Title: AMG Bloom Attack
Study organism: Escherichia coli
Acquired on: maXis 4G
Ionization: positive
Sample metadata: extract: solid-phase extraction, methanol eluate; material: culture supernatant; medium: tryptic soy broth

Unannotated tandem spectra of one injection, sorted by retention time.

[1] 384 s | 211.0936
211.0931/1.00
86.0734/0.13
154.0363/0.10
138.0941/0.07
114.0598/0.05
183.0978/0.05
98.0354/0.04
137.0366/0.03
155.1192/0.03
156.9254/0.02
166.9845/0.02
185.1201/0.02
151.0480/0.02
152.0372/0.02
83.0669/0.02
169.0369/0.02
156.0372/0.01
187.0786/0.01
154.0635/0.01
194.0524/0.01
155.0699/0.01
156.1026/0.01

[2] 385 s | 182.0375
182.0368/1.00
155.0794/0.13
110.0446/0.13
127.0940/0.12
156.0312/0.12
164.0305/0.12
138.0291/0.10
139.0791/0.10
87.0348/0.08
136.0386/0.08
169.0176/0.08
153.0632/0.08
114.9541/0.08
140.0327/0.08
165.0311/0.08
165.0574/0.07
150.0788/0.07
155.0023/0.07
138.0618/0.07
153.1016/0.07
158.9323/0.07
163.0148/0.07

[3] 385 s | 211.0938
211.0943/1.00
86.0740/0.17
154.0365/0.14
98.0349/0.08
184.1075/0.05
140.1138/0.04
183.1022/0.04
127.0530/0.03
138.0950/0.03
114.0635/0.02
192.0590/0.02
198.9802/0.02
129.0323/0.01
139.1006/0.01
151.0015/0.01
155.1177/0.01
185.1226/0.01
135.0597/0.01
97.0821/0.01
91.0299/0.01
98.0116/0.01
195.0490/0.01

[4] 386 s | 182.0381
182.0367/1.00
123.0640/0.23
140.0362/0.23
110.0457/0.21
136.0423/0.15
138.0827/0.15
118.0336/0.14
97.0115/0.14
127.0918/0.13
155.0071/0.12
162.0000/0.12
155.0802/0.11
121.0477/0.11
136.0818/0.10
122.0566/0.10
163.0187/0.09
116.0205/0.09
156.0285/0.09
165.0684/0.09
98.9604/0.08
139.0355/0.08
135.0484/0.08

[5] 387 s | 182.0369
182.0376/1.00
155.0794/0.25
153.1007/0.14
140.0343/0.11
86.0784/0.08
153.0659/0.08
138.0314/0.08
165.0629/0.07
140.9484/0.06
158.9300/0.06
97.0469/0.06
156.0311/0.06
133.0180/0.05
164.0274/0.05
121.0467/0.05
125.0772/0.05
139.0447/0.05
116.0419/0.04
125.0404/0.04
144.9105/0.04
96.9097/0.04
161.0137/0.04

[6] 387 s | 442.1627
230.0600/1.00
244.0720/0.36
231.0580/0.13
86.0753/0.07
245.0706/0.07
133.0269/0.06
130.0198/0.06
227.0587/0.05
110.0464/0.05
185.1216/0.04
185.0999/0.04
329.1039/0.04
136.0462/0.04
187.0163/0.04
235.0923/0.04
395.1755/0.04
102.0304/0.04
175.1082/0.03
156.0261/0.03
267.0292/0.03
328.1527/0.03
440.1555/0.03

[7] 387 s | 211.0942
211.0950/1.00
86.0747/0.13
154.0353/0.06
98.0364/0.05
153.0282/0.03
138.0980/0.03
183.1073/0.03
87.0786/0.02
114.0625/0.02
84.0584/0.02
127.0611/0.01
185.1208/0.01
194.0777/0.01
199.0529/0.01
188.9298/0.01
140.1098/0.01
155.1222/0.01
97.0399/0.01
97.0758/0.01
100.0496/0.01
185.0251/0.01
143.0234/0.01

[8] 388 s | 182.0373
182.0392/1.00
164.0310/0.37
165.0702/0.18
127.0965/0.14
155.0775/0.14
138.0236/0.12
136.0416/0.11
156.0355/0.11
140.0348/0.11
86.0725/0.10
152.0615/0.10
153.0648/0.10
156.1026/0.10
96.0558/0.09
98.9611/0.09
110.0489/0.09
100.9679/0.08
153.1075/0.08
180.0578/0.08
118.0373/0.07
148.0683/0.07
165.9572/0.07

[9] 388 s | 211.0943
211.0952/1.00
98.0353/0.14
86.0754/0.12
114.0622/0.07
183.1077/0.07
155.1174/0.06
154.0355/0.05
138.0925/0.04
87.0765/0.03
155.0421/0.03
113.0103/0.02
113.0445/0.02
191.0008/0.02
109.0890/0.02
184.1062/0.02
196.0538/0.02
84.0586/0.02
194.0394/0.02
99.0373/0.02
111.0505/0.02
150.0939/0.02
185.0613/0.02

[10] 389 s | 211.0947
211.0955/1.00
86.0755/0.15
183.1072/0.06
98.0373/0.05
114.0631/0.05
138.0930/0.03
154.0387/0.03
115.0646/0.02
155.1186/0.02
99.0422/0.01
97.0499/0.01
185.1193/0.01
142.0172/0.01
174.0582/0.01
165.0965/0.01
138.0380/0.01
152.1036/0.01
155.0439/0.01
160.0521/0.01
184.1077/0.01
190.8773/0.01
125.0184/0.01

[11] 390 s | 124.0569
124.0569/1.00
115.9360/0.10
79.0340/0.08
106.0497/0.08

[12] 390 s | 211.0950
211.0948/1.00
86.0757/0.17
98.0355/0.13
154.0379/0.04
138.0961/0.04
114.0613/0.03
183.1030/0.02
153.0294/0.02
155.0439/0.02
125.0337/0.01
110.0468/0.01
138.0400/0.01
139.1031/0.01
167.0154/0.01
193.0959/0.01
195.0737/0.01
84.0666/0.01
129.0686/0.01
166.0978/0.01
127.0634/0.01
166.0152/0.01
87.0741/0.01

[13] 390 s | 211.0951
211.0962/1.00
86.0753/0.17
98.0375/0.10
154.0388/0.06
183.1063/0.04
155.1188/0.03
138.0945/0.03
194.0740/0.02
138.0774/0.02
153.0273/0.02
158.9679/0.02
181.0961/0.02
81.0514/0.01
193.1189/0.01
185.1170/0.01
112.9426/0.01
146.9276/0.01
125.0408/0.01
141.0719/0.01
120.0504/0.01
126.0443/0.01
93.0213/0.01

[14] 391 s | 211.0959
211.0951/1.00
154.0385/0.15
86.0769/0.13
183.1048/0.12
98.0365/0.09
114.0661/0.06
141.0704/0.03
167.1158/0.03
166.0834/0.03
209.0781/0.03
153.0312/0.02
99.0391/0.02
193.0937/0.02
141.0200/0.02
157.0846/0.02
97.0292/0.02
155.0454/0.02
138.0901/0.01
184.1020/0.01
145.0072/0.01
170.0794/0.01
196.0687/0.01

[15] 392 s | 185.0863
185.0871/1.00
157.1023/0.27
86.0723/0.23
161.9273/0.22
133.9429/0.20
140.0785/0.18
114.9293/0.17
117.9519/0.15
125.0690/0.15
182.0383/0.15
149.9357/0.14
170.0284/0.14
140.0142/0.13
117.9298/0.13
166.9448/0.12
112.0866/0.11
137.9496/0.11
74.9149/0.11
161.9707/0.10
166.0473/0.10
145.9204/0.09
115.9407/0.08

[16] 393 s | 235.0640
235.0644/1.00
110.0455/0.20
197.8731/0.13
202.0518/0.13
188.0421/0.12
190.0540/0.11
147.0571/0.10
121.0154/0.10
178.0830/0.09
177.0380/0.09
120.0401/0.08
217.0608/0.07
221.0138/0.07
216.0123/0.07
166.0598/0.05

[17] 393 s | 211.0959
211.0951/1.00
86.0759/0.16
98.0387/0.08
183.1068/0.06
138.0986/0.03
153.0296/0.03
114.0629/0.03
155.0421/0.02
155.1167/0.02
99.0484/0.02
99.0382/0.02
185.1092/0.02
150.0220/0.02
87.0790/0.01
127.0678/0.01
151.0045/0.01
86.0337/0.01
167.0843/0.01
175.0665/0.01
156.0408/0.01
167.0454/0.01
152.0339/0.01

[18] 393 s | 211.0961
211.0959/1.00
86.0760/0.18
98.0366/0.11
183.1049/0.10
138.0943/0.06
154.0376/0.05
114.0584/0.03
87.0776/0.02
155.0411/0.02
155.1174/0.02
141.0585/0.02
109.0197/0.02
125.0466/0.01
144.0130/0.01
152.0558/0.01
191.1757/0.01
122.0608/0.01
152.0345/0.01
192.0237/0.01
157.9764/0.01
185.0274/0.01
195.0634/0.01

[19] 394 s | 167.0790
120.0531/1.00
167.0811/0.82
84.9407/0.22
149.0729/0.16
135.9325/0.16
123.0371/0.15
138.0374/0.15
110.0064/0.13
150.0576/0.13
91.0204/0.12
137.0715/0.12
141.0290/0.12
98.0389/0.10
111.0328/0.10
124.0444/0.10
137.0574/0.09
125.9579/0.09
126.0239/0.09
124.0642/0.08
139.0736/0.08
92.0222/0.05

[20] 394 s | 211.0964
211.0961/1.00
86.0738/0.11
154.0381/0.09
183.1086/0.05
138.0983/0.05
98.0373/0.04
163.0303/0.02
115.0689/0.02
194.0764/0.02
114.0578/0.02
99.0378/0.01
123.0694/0.01
155.1047/0.01
97.0345/0.01
113.0081/0.01
155.1205/0.01
140.0135/0.01
125.0404/0.01
135.0546/0.01
185.0298/0.01
117.0156/0.01
86.0375/0.01

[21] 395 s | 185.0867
185.0875/1.00
114.9317/0.33
86.0786/0.24
161.9383/0.18
116.9450/0.15
148.9276/0.14
129.0738/0.12
143.9255/0.12
132.9355/0.11
129.0271/0.11
157.0948/0.11
161.0375/0.11
182.0664/0.11
139.9517/0.10
157.1194/0.10
140.8899/0.09
155.0617/0.09
173.9350/0.09
178.0914/0.09
152.0296/0.09
92.9268/0.08
103.0506/0.08

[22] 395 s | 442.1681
230.0616/1.00
244.0739/0.61
86.0771/0.18
231.0596/0.09
245.0740/0.08
185.1174/0.07
442.1664/0.07
213.0441/0.06
173.0937/0.05
147.0455/0.04
223.0479/0.04
131.0218/0.04
213.1056/0.04
331.0982/0.04
202.0858/0.04
312.1142/0.04
404.9973/0.04
227.0247/0.04
239.1227/0.04
272.9490/0.03
405.1425/0.03
87.0690/0.03

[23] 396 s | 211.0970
211.0968/1.00
86.0755/0.21
154.0385/0.08
114.0634/0.06
138.0934/0.05
98.0378/0.05
184.1089/0.04
167.0875/0.02
183.1049/0.02
87.0799/0.02
167.1101/0.02
107.0236/0.02
195.0505/0.02
82.0439/0.02
126.0993/0.02
115.0605/0.02
127.0604/0.02
127.9934/0.02
155.1142/0.02
192.1163/0.02
122.0366/0.01
194.0815/0.01

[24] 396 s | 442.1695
230.0616/1.00
244.0744/0.35
185.1226/0.11
231.0693/0.08
213.0996/0.04
116.0417/0.04
147.0428/0.04
86.0772/0.03
402.1104/0.03
130.0239/0.03
213.0376/0.03
310.0893/0.03
183.1053/0.03
232.0654/0.03
387.0956/0.03
233.0734/0.02
329.1164/0.02
169.0632/0.02
180.0720/0.02
389.0920/0.02

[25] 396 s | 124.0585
124.0579/1.00
107.0355/0.12
82.0277/0.11
79.0405/0.09
109.0310/0.08

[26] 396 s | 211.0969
211.0970/1.00
86.0760/0.16
183.1087/0.08
114.0636/0.07
98.0366/0.05
138.0959/0.05
155.1189/0.05
166.0866/0.02
155.0533/0.02
139.0999/0.02
154.0466/0.02
165.1076/0.02
194.0793/0.01
166.0592/0.01
106.0342/0.01
167.0513/0.01
140.0199/0.01
195.0493/0.01
165.0862/0.01
182.0405/0.01
167.1146/0.01
137.0358/0.01

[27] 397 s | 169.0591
169.0580/1.00
107.0293/0.15
151.0956/0.07
150.0195/0.06
138.0721/0.06
141.0778/0.05

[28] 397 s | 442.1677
230.0630/1.00
244.0780/0.34
232.0687/0.11
86.0768/0.11
231.0673/0.10
213.1116/0.09
130.0259/0.07
120.9948/0.05
116.0473/0.04
213.0365/0.04
138.0909/0.04
404.7367/0.04
211.0987/0.04
400.1075/0.04
311.9506/0.04
326.1364/0.04
425.0757/0.04
320.9956/0.04
98.0354/0.04
126.0275/0.04
194.0484/0.04
368.9779/0.04

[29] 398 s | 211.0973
211.0971/1.00
86.0760/0.24
98.0367/0.10
183.1088/0.07
154.0405/0.07
110.0475/0.06
184.1155/0.05
114.0648/0.04
138.1026/0.04
136.0938/0.03
188.9653/0.02
166.1045/0.02
129.0727/0.02
155.1159/0.02
168.1065/0.02
85.0827/0.02
119.0299/0.02
155.0368/0.02
156.1169/0.02
87.0777/0.02
140.1049/0.01
151.0104/0.01

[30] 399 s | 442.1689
230.0634/1.00
244.0750/0.56
86.0762/0.15
173.0932/0.10
231.0585/0.10
116.0448/0.09
245.0778/0.06
213.0438/0.06
147.0417/0.05
213.1172/0.05
119.0671/0.05
133.0307/0.05
185.8524/0.05
229.1139/0.05
200.0995/0.04
391.0362/0.04
197.0728/0.04
212.8960/0.04
394.0336/0.04
213.0202/0.04
228.0610/0.04
147.0802/0.04
